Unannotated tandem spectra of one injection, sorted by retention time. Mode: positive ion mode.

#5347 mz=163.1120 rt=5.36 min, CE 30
163.039 (100), 163.112 (58), 164.043 (10), 164.117 (4), 300.259 (3), 453.425 (3), 831.100 (3), 1009.732 (3), 1306.671 (3)

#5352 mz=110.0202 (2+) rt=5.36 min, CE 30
68.993 (3), 77.999 (45), 86.007 (4), 86.506 (2), 87.004 (100), 87.506 (6), 88.004 (22), 88.503 (5), 89.507 (42), 90.008 (3), 90.507 (6), 96.009 (3), 97.010 (5), 98.512 (50), 99.014 (4), 99.512 (22), 100.011 (4), 110.020 (25), 113.964 (25), 115.964 (3), 131.974 (12), 154.991 (5)

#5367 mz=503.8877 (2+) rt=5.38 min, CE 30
107.836 (7), 123.117 (34), 136.246 (7), 202.086 (7), 202.108 (33), 232.626 (8), 235.203 (7), 282.059 (7), 283.264 (15), 284.188 (16), 340.321 (100), 341.326 (20), 418.105 (8), 452.242 (6), 479.183 (7), 585.374 (26), 617.266 (6), 823.601 (16), 990.198 (10)

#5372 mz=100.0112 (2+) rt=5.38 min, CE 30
46.931 (5), 59.061 (100), 60.045 (10), 84.673 (5)

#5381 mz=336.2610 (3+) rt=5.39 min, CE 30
123.117 (100), 124.121 (9), 140.144 (10), 145.050 (9), 164.609 (8), 184.133 (8), 193.139 (53), 193.640 (10), 202.108 (71), 283.264 (52), 284.186 (10), 284.268 (11), 302.197 (40), 312.253 (22), 312.757 (8), 324.217 (17), 340.322 (98), 341.245 (7), 341.325 (21), 345.239 (18), 540.426 (14), 583.469 (8)

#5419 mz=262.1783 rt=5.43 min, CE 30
60.081 (26), 91.119 (22), 251.079 (25), 262.180 (100)

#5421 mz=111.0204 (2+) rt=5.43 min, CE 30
77.999 (30), 78.999 (6), 79.498 (35), 87.004 (75), 87.505 (6), 88.004 (53), 88.503 (100), 89.002 (12), 89.507 (35), 90.507 (13), 91.006 (33), 97.010 (12), 98.512 (39), 99.014 (5), 99.512 (54), 100.011 (66), 100.510 (14), 111.020 (28), 113.964 (21), 115.964 (7), 116.962 (8), 131.974 (10)

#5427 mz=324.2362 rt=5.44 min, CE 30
135.081 (100), 136.084 (16), 324.237 (1)

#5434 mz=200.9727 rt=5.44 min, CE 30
62.549 (69), 89.734 (86), 114.972 (100), 123.460 (67), 145.050 (84), 183.445 (65)

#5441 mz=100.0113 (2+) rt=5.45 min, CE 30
55.018 (3), 55.054 (4), 59.060 (100), 60.045 (12), 83.086 (2), 83.479 (2), 142.348 (2), 165.081 (2)

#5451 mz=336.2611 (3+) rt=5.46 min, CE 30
123.117 (100), 124.121 (9), 140.144 (11), 145.050 (9), 184.134 (12), 193.139 (37), 193.641 (10), 202.108 (64), 203.111 (9), 283.263 (56), 284.187 (9), 284.268 (9), 293.193 (8), 302.196 (42), 312.254 (25), 312.756 (6), 324.218 (11), 340.322 (86), 341.244 (9), 341.324 (19), 345.239 (10), 540.427 (10)

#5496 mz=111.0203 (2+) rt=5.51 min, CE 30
77.999 (26), 78.999 (5), 79.498 (31), 87.004 (54), 87.506 (5), 88.004 (46), 88.503 (100), 89.002 (11), 89.507 (22), 90.507 (11), 91.006 (28), 97.010 (10), 98.512 (30), 99.512 (45), 100.011 (58), 100.510 (11), 111.020 (21), 113.964 (16), 115.964 (6), 116.962 (8), 131.974 (7), 138.980 (5)

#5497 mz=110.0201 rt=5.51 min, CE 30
42.034 (27), 68.993 (2), 77.001 (2), 77.999 (41), 78.999 (3), 86.006 (4), 87.004 (100), 88.004 (29), 90.008 (3), 91.006 (2), 96.009 (3), 97.010 (8), 98.014 (1), 99.013 (4), 100.011 (6), 110.020 (25)

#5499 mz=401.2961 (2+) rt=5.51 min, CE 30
102.092 (100), 104.201 (24), 111.962 (23), 123.117 (88), 224.941 (25), 270.280 (37), 515.562 (24), 618.419 (28)

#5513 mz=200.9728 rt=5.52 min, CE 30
47.986 (77), 59.047 (100), 93.976 (80), 179.172 (90)

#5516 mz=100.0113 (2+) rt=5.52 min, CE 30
49.485 (2), 50.205 (2), 52.334 (2), 55.054 (2), 59.060 (100), 60.045 (12), 64.090 (2), 77.444 (2), 152.470 (2)

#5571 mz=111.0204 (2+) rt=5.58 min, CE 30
77.999 (24), 78.999 (5), 79.498 (34), 87.004 (48), 87.505 (5), 88.004 (43), 88.503 (100), 89.002 (11), 89.507 (19), 90.507 (11), 91.006 (32), 97.010 (10), 98.512 (25), 99.512 (46), 100.011 (64), 100.510 (11), 111.020 (20), 113.964 (14), 115.964 (6), 116.962 (7), 131.974 (5), 133.975 (5)

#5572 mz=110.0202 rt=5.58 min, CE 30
42.034 (30), 68.993 (3), 77.001 (2), 77.999 (44), 78.999 (4), 86.007 (4), 87.004 (100), 88.004 (36), 89.009 (1), 90.008 (3), 91.006 (3), 96.010 (4), 97.010 (9), 98.014 (2), 99.013 (4), 100.011 (7), 110.020 (28)

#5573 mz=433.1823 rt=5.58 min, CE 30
118.948 (42), 250.072 (100), 266.068 (96), 278.068 (78), 282.102 (59), 296.116 (47), 310.095 (66), 402.435 (46)

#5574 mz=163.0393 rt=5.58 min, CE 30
163.039 (100), 163.112 (5), 263.999 (5), 492.762 (5), 1686.213 (4)

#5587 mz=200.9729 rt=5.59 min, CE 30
46.821 (76), 48.656 (81), 54.354 (92), 94.300 (80), 132.012 (100)

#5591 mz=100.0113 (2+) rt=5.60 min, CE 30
47.997 (2), 55.055 (4), 57.781 (2), 59.061 (100), 60.044 (11), 72.045 (2), 72.081 (2), 83.013 (2), 83.049 (3), 83.086 (3), 88.003 (2), 92.067 (2), 128.406 (2), 192.967 (2), 194.346 (2)

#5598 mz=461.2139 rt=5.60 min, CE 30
57.060 (83), 79.869 (100), 184.031 (79), 290.739 (93)

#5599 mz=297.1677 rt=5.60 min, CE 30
61.029 (7), 102.996 (7), 271.257 (8), 278.215 (7), 297.168 (100)

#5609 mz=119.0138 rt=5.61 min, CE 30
58.065 (6), 59.073 (12), 61.998 (5), 72.081 (100)

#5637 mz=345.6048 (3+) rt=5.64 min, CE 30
121.283 (17), 123.117 (49), 135.738 (19), 149.120 (19), 202.108 (100), 204.588 (19), 228.533 (18), 245.148 (21), 311.297 (35), 324.215 (19), 326.270 (41), 339.313 (20), 368.354 (68), 522.531 (20), 568.449 (21), 611.511 (20), 706.111 (20)

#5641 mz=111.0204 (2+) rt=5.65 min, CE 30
77.999 (21), 78.999 (5), 79.498 (36), 87.004 (39), 88.004 (43), 88.503 (100), 89.002 (10), 89.507 (18), 90.507 (10), 91.006 (32), 97.010 (8), 98.512 (22), 99.512 (46), 100.011 (66), 100.510 (13), 108.518 (4), 111.020 (22), 113.964 (12), 115.964 (6), 116.962 (8), 131.974 (5), 133.975 (5)

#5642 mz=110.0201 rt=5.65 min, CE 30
42.034 (31), 68.993 (2), 77.001 (1), 77.999 (40), 78.999 (4), 86.007 (4), 87.004 (100), 88.004 (38), 89.008 (2), 90.008 (3), 91.006 (4), 96.010 (3), 97.010 (9), 98.014 (3), 99.014 (5), 100.011 (8), 110.020 (29)

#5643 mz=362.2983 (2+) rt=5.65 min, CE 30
81.070 (17), 84.081 (13), 85.065 (25), 86.097 (43), 102.091 (16), 123.117 (45), 135.081 (38), 140.144 (20), 184.134 (15), 202.108 (81), 283.263 (86), 283.726 (11), 284.268 (24), 302.197 (27), 312.255 (43), 312.755 (27), 324.218 (15), 340.322 (100), 341.245 (20), 341.322 (30), 364.268 (14), 583.469 (13)

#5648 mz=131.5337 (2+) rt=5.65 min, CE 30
79.000 (5), 86.097 (48), 88.004 (47), 89.002 (14), 90.507 (22), 91.505 (5), 96.515 (8), 97.009 (11), 98.007 (3), 99.512 (100), 100.014 (4), 100.510 (27), 108.023 (4), 108.518 (8), 111.020 (56), 111.522 (4), 112.018 (16), 115.964 (4), 126.972 (5), 131.534 (4), 133.975 (4), 138.980 (7)

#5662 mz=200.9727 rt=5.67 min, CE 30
48.085 (97), 56.595 (100), 158.744 (100), 166.549 (94)

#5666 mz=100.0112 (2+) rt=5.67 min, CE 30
52.488 (2), 55.018 (4), 55.054 (3), 59.060 (100), 60.045 (10), 72.044 (2), 80.569 (2), 83.086 (3), 89.658 (2), 110.868 (2), 163.109 (2), 194.935 (2), 197.835 (2)

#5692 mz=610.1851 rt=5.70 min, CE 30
73.047 (39), 91.058 (29), 114.074 (15), 149.045 (18), 167.056 (22), 221.085 (26), 239.096 (47), 246.042 (8), 281.052 (14), 285.011 (76), 299.062 (35), 330.134 (8), 344.979 (14), 355.070 (100), 356.072 (22), 372.679 (8), 400.436 (9), 400.986 (12), 418.996 (18), 530.742 (9)

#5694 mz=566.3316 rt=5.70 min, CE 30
62.927 (5), 63.038 (2), 65.906 (2), 120.894 (1), 538.338 (7), 566.332 (100)

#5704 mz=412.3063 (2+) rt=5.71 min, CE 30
116.561 (10), 118.439 (12), 123.118 (46), 140.143 (15), 145.051 (12), 150.509 (11), 181.386 (12), 184.134 (25), 198.854 (11), 202.108 (100), 221.252 (12), 283.264 (57), 312.252 (54), 312.754 (22), 324.218 (15), 340.322 (83), 341.242 (15), 341.325 (15), 583.476 (15), 687.362 (12)

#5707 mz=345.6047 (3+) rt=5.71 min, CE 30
122.015 (14), 123.117 (99), 143.095 (37), 149.220 (14), 184.134 (16), 193.139 (53), 193.640 (14), 202.108 (76), 284.188 (15), 302.196 (36), 311.296 (59), 324.218 (21), 368.352 (100), 369.358 (17), 568.464 (21)

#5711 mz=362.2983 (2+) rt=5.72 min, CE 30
81.070 (14), 84.081 (6), 102.091 (100), 103.095 (4), 123.117 (50), 124.121 (4), 128.107 (4), 234.178 (3), 283.264 (44), 284.267 (7), 299.315 (4), 302.197 (41), 303.200 (6), 340.321 (80), 341.325 (16), 362.299 (5), 366.338 (4), 424.308 (5), 441.333 (7), 540.427 (19), 541.428 (5), 662.536 (3)

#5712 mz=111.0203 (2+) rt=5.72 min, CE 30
77.999 (16), 78.999 (5), 79.498 (35), 87.004 (31), 88.004 (40), 88.503 (100), 89.002 (11), 89.507 (14), 90.507 (10), 91.006 (29), 97.010 (8), 98.512 (16), 99.512 (39), 100.011 (63), 100.510 (11), 111.020 (16), 113.964 (9), 115.964 (5), 116.962 (8), 131.975 (5), 133.975 (4), 138.980 (4)

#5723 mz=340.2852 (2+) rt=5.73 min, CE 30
81.070 (26), 83.086 (15), 84.081 (12), 91.505 (6), 95.086 (8), 101.340 (7), 102.092 (23), 102.384 (7), 123.117 (55), 140.144 (25), 204.904 (7), 258.171 (100), 259.174 (15), 283.263 (85), 284.267 (20), 397.307 (22), 398.824 (9)

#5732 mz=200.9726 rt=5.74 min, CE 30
114.972 (95), 116.093 (94), 154.983 (100)

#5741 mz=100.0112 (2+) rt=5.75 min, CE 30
48.898 (2), 55.018 (2), 55.054 (2), 59.061 (100), 60.044 (12), 72.045 (4), 83.086 (4), 128.843 (2)

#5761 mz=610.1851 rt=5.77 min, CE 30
73.047 (21), 91.057 (35), 114.073 (48), 149.045 (13), 167.055 (19), 190.071 (8), 221.085 (24), 239.095 (47), 281.052 (11), 285.010 (72), 286.010 (11), 299.062 (50), 300.062 (7), 303.021 (7), 344.977 (11), 355.071 (100), 356.070 (19), 373.079 (7), 400.984 (8), 415.039 (9), 418.995 (25), 419.996 (6)

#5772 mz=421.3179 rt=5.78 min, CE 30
293.185 (2), 302.187 (1), 376.260 (100), 377.263 (17)

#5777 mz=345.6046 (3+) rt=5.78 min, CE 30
111.107 (11), 123.117 (100), 128.790 (10), 162.528 (11), 163.463 (11), 193.139 (41), 202.109 (51), 217.443 (11), 302.196 (65), 311.295 (68), 312.299 (13), 324.219 (18), 326.269 (35), 368.352 (79), 369.357 (23), 685.380 (11)

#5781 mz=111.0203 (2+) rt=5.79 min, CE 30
77.999 (13), 78.999 (6), 79.498 (32), 87.004 (31), 88.004 (41), 88.503 (100), 89.002 (9), 89.507 (12), 90.507 (10), 91.006 (31), 97.010 (8), 98.512 (17), 99.512 (40), 100.011 (66), 100.510 (11), 111.020 (20), 113.964 (9), 115.964 (5), 116.962 (8), 131.974 (4), 133.975 (4), 138.980 (4)

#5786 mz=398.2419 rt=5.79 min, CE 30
184.074 (1), 264.269 (1), 398.242 (100)

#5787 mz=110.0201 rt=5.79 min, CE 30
42.034 (30), 68.993 (3), 77.001 (2), 77.999 (42), 78.999 (5), 86.007 (5), 87.004 (100), 88.004 (46), 89.008 (3), 90.008 (2), 91.006 (6), 96.010 (3), 97.010 (13), 98.014 (4), 99.014 (5), 100.011 (11), 110.020 (30)

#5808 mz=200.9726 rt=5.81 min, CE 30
87.486 (80), 132.235 (100), 133.508 (88)

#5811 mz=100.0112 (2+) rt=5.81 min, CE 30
55.054 (5), 55.837 (2), 56.452 (2), 59.060 (100), 60.044 (11), 65.314 (2), 68.183 (2), 72.045 (3), 81.765 (2), 88.672 (2), 116.358 (2), 185.211 (2)

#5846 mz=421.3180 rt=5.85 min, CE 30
293.186 (1), 302.187 (1), 376.260 (100), 377.263 (17)

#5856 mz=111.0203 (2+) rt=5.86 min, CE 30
77.999 (12), 78.999 (4), 79.498 (34), 87.004 (29), 88.004 (41), 88.503 (100), 89.002 (12), 89.507 (12), 90.507 (10), 91.006 (33), 97.010 (8), 98.512 (16), 99.512 (44), 100.011 (71), 100.510 (11), 111.020 (21), 113.964 (7), 115.964 (5), 116.962 (7), 131.974 (3), 133.975 (4), 138.980 (4)

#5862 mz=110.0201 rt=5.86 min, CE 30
42.034 (30), 68.993 (3), 77.001 (1), 77.999 (40), 78.999 (5), 86.006 (5), 87.004 (100), 88.004 (53), 89.008 (2), 90.009 (3), 91.006 (6), 96.009 (3), 97.010 (14), 98.014 (5), 99.013 (4), 100.011 (12), 110.020 (28)

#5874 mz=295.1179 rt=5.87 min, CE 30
57.351 (12), 66.828 (13), 73.197 (14), 80.654 (13), 133.065 (100)

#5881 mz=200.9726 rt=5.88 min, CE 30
57.070 (92), 62.060 (48), 74.097 (66), 81.070 (44), 95.086 (59), 102.091 (100), 105.070 (34), 106.946 (31), 114.972 (46), 119.116 (35), 131.086 (50), 133.101 (35), 137.988 (42), 145.049 (43), 145.102 (70), 154.041 (56), 159.118 (90), 173.096 (59), 177.956 (40), 178.959 (44)

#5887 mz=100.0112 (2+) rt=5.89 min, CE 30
59.061 (100), 60.045 (10), 61.091 (4), 106.211 (4), 146.877 (4), 164.308 (3)

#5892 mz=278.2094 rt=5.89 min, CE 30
66.339 (12), 71.855 (12), 80.818 (13), 149.023 (100), 278.213 (60)

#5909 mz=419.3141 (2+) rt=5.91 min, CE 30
102.091 (16), 123.118 (68), 159.065 (15), 184.134 (29), 202.109 (55), 216.124 (59), 274.226 (27), 283.264 (49), 312.254 (19), 340.322 (100), 341.324 (22), 356.353 (23), 391.714 (18), 416.224 (16), 540.426 (17), 564.676 (15)

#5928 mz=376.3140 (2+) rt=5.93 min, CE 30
81.070 (15), 85.065 (23), 91.054 (7), 102.092 (16), 123.117 (36), 140.144 (14), 162.078 (6), 184.134 (18), 202.108 (61), 297.741 (9), 302.196 (21), 311.295 (68), 312.299 (12), 324.220 (14), 326.269 (52), 326.772 (28), 341.244 (15), 368.354 (100), 369.356 (18), 441.333 (12), 611.499 (20), 612.498 (7)

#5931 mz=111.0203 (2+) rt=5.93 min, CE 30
77.999 (10), 78.999 (3), 79.498 (30), 87.004 (24), 88.004 (39), 88.503 (100), 89.002 (9), 89.507 (12), 90.507 (9), 91.006 (33), 97.010 (8), 98.512 (17), 99.512 (44), 100.011 (67), 100.510 (12), 108.518 (3), 111.020 (27), 113.964 (7), 115.964 (5), 116.962 (8), 133.975 (4), 138.981 (4)

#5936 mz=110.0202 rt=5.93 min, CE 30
42.034 (21), 59.049 (1), 67.054 (1), 68.993 (2), 69.994 (1), 77.001 (1), 77.999 (16), 78.999 (2), 86.006 (2), 87.004 (37), 88.004 (22), 89.008 (4), 90.008 (3), 91.006 (5), 96.009 (1), 97.010 (5), 98.014 (5), 99.014 (3), 100.011 (9), 107.020 (1), 108.021 (1), 110.020 (100)

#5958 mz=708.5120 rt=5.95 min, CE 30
184.074 (6), 185.078 (2), 222.044 (2), 351.117 (2), 432.367 (2), 439.205 (15), 440.213 (3), 477.380 (2), 495.194 (2), 495.266 (100), 496.271 (19), 551.330 (59), 552.331 (11), 607.393 (17)

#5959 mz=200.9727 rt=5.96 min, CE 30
54.102 (95), 61.772 (94), 69.292 (86), 89.656 (100), 102.092 (98), 154.042 (93)

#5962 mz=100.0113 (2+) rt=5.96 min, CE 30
46.637 (3), 51.706 (4), 51.813 (3), 59.060 (100), 60.045 (10), 83.516 (4), 145.504 (4)

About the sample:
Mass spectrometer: Thermo Orbitrap Exploris 120
Method: positive ion mode
Group: psychrophile
Strain: isolate B61
Treatment: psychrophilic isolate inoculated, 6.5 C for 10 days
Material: sterilized milk culture
Sample: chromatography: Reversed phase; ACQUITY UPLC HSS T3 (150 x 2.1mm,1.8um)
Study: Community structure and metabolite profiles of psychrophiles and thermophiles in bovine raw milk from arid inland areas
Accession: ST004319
